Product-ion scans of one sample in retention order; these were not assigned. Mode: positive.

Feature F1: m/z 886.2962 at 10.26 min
m/z | Relative [%]
580.8268 | 4
581.8340 | 51
582.8381 | 5
612.8842 | 2
613.8911 | 27
614.8948 | 2
886.2938 | 100

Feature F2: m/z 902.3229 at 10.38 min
m/z | Relative [%]
596.8584 | 4
597.8640 | 52
598.8666 | 4
612.8857 | 2
613.8909 | 28
614.8952 | 2
902.3247 | 100

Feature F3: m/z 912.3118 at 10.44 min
m/z | Relative [%]
606.8464 | 2
607.8526 | 24
608.8589 | 28
609.8662 | 24
610.8715 | 18
611.8755 | 14
612.8836 | 8
613.8911 | 3
912.3134 | 100

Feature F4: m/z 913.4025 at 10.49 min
m/z | Relative [%]
607.8506 | 9
608.8598 | 91
609.8668 | 100
610.8727 | 87
611.8790 | 59
612.8848 | 36
613.8890 | 16

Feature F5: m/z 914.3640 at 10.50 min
m/z | Relative [%]
608.8589 | 11
609.8663 | 90
610.8735 | 100
611.8794 | 79
612.8847 | 45
613.8901 | 19

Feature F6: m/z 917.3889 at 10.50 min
m/z | Relative [%]
610.8933 | 4
611.8799 | 25
612.8842 | 100
613.8906 | 78
614.8968 | 17
914.3918 | 5

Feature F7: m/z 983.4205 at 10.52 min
m/z | Relative [%]
88.1135 | 100
89.1188 | 6
223.9197 | 5
634.8697 | 6
923.2835 | 24
923.3284 | 67
924.3022 | 44
924.3270 | 39

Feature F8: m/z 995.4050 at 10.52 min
m/z | Relative [%]
102.1269 | 5
609.8688 | 6
891.2890 | 11
922.2980 | 8
995.4093 | 100

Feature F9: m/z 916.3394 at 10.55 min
m/z | Relative [%]
610.8729 | 4
611.8793 | 39
612.8856 | 35
613.8914 | 14
614.8954 | 1
916.3401 | 100

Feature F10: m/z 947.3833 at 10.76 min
m/z | Relative [%]
610.8670 | 6
611.8829 | 10
612.8921 | 10
613.8815 | 2
642.9297 | 24
643.9349 | 17
644.9369 | 15
645.9413 | 4
887.2668 | 1
947.3864 | 100

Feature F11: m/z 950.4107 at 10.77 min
m/z | Relative [%]
613.8901 | 21
614.8937 | 4
644.9470 | 4
645.9482 | 45
646.9420 | 2
646.9739 | 2
950.4081 | 100

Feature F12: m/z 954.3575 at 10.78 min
m/z | Relative [%]
147.1177 | 1
209.1339 | 2
311.2333 | 3
312.2373 | 3
341.2991 | 2
607.5433 | 2
607.5760 | 15
608.5697 | 39
652.5366 | 27
864.5569 | 3
906.6595 | 3
936.8123 | 2
937.7942 | 7
954.3615 | 100

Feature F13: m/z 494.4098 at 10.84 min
m/z | Relative [%]
102.1274 | 100
103.1309 | 49
413.0990 | 3
494.4144 | 47

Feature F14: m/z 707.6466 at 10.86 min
m/z | Relative [%]
59.0639 | 59
549.4206 | 39
690.7104 | 27
707.6544 | 100

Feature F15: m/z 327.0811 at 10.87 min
m/z | Relative [%]
57.0736 | 11
127.1122 | 19
152.0614 | 15
215.0234 | 11
222.7971 | 4
223.0110 | 6
224.9745 | 57
225.0015 | 7
227.1786 | 9
233.0318 | 6
266.1694 | 8
266.9895 | 100
267.0164 | 9
327.0791 | 80

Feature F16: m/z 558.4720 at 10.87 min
m/z | Relative [%]
59.0652 | 5
88.1127 | 100
369.2600 | 46
397.2879 | 41
397.3151 | 18
444.9653 | 15
444.9876 | 10
558.4642 | 65

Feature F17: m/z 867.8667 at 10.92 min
m/z | Relative [%]
253.2525 | 5
578.6762 | 4
579.5316 | 77
580.5355 | 100
582.1141 | 8
865.0291 | 4

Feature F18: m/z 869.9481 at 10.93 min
m/z | Relative [%]
579.5338 | 13
580.5368 | 59
581.5398 | 100
582.5428 | 83

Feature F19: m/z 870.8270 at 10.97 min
m/z | Relative [%]
579.5372 | 3
580.5401 | 13
581.5423 | 31
582.5442 | 44
583.5491 | 27
870.8289 | 100

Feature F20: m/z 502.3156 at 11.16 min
m/z | Relative [%]
88.1127 | 52
95.0897 | 2
127.1107 | 3
141.0906 | 2
155.1476 | 3
313.2328 | 8
327.2525 | 20
341.2310 | 24
341.2690 | 17
355.2714 | 2
355.2890 | 7
359.2113 | 2
467.4063 | 8
502.3156 | 100

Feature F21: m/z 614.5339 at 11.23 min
m/z | Relative [%]
88.1127 | 60
102.1300 | 5
116.1458 | 3
281.0228 | 6
327.0541 | 3
341.3057 | 5
453.3808 | 6
549.3427 | 5
551.3013 | 4
563.3494 | 8
579.3701 | 13
579.5328 | 19
597.3906 | 7
614.5298 | 100

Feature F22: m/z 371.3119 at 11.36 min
m/z | Relative [%]
59.0630 | 40
88.1142 | 43
101.0594 | 30
102.1276 | 22
111.0456 | 40
129.0532 | 79
147.0667 | 41
166.9465 | 23
180.9869 | 22
224.9795 | 30
250.9982 | 25
268.9762 | 100
310.8807 | 21
311.0178 | 21

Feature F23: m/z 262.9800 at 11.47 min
m/z | Relative [%]
98.9759 | 8
101.0099 | 10
101.9521 | 6
104.9922 | 64
143.0194 | 5
143.0375 | 4
143.0535 | 6
162.0067 | 8
180.9795 | 11
202.9171 | 4
203.0358 | 3
203.0784 | 8
220.9707 | 6
262.9800 | 100

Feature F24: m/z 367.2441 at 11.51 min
m/z | Relative [%]
88.1131 | 18
89.1160 | 8
104.9955 | 3
204.9728 | 3
220.9704 | 24
262.9803 | 5
263.0173 | 29
265.9878 | 5
279.0927 | 9
280.0967 | 27
306.9391 | 3
307.0028 | 2
348.9860 | 2
367.2466 | 100

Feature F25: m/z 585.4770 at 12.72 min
m/z | Relative [%]
59.0636 | 23
195.0329 | 1
195.1462 | 2
226.0133 | 3
262.9791 | 5
413.2649 | 4
496.2982 | 7
499.1903 | 5
508.3346 | 22
585.4823 | 100

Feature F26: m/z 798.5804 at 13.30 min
m/z | Relative [%]
149.0229 | 19
167.0328 | 6
261.1474 | 4
279.1581 | 10
391.2841 | 100
798.5845 | 13

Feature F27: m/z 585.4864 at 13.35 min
m/z | Relative [%]
59.0630 | 26
88.1109 | 2
195.1829 | 2
271.0434 | 1
413.2662 | 5
508.3395 | 2
526.3477 | 2
585.4795 | 100

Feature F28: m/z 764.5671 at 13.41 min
m/z | Relative [%]
102.1283 | 10
579.5336 | 45
764.5678 | 100

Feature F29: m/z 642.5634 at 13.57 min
m/z | Relative [%]
88.1129 | 13
327.2535 | 3
341.3040 | 37
607.5654 | 100
642.5688 | 28

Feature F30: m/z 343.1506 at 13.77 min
m/z | Relative [%]
80.9487 | 16
88.1123 | 14
105.0331 | 22
163.0754 | 100
179.9947 | 17
196.9253 | 24
238.9729 | 27
241.9883 | 8
256.9658 | 13
261.1124 | 21
282.9556 | 19
282.9765 | 40
283.0846 | 13
326.2984 | 10

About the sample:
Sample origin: Homo sapiens
Material: vitreous body
Method: positive mode
Clinical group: retinal detachment
Study: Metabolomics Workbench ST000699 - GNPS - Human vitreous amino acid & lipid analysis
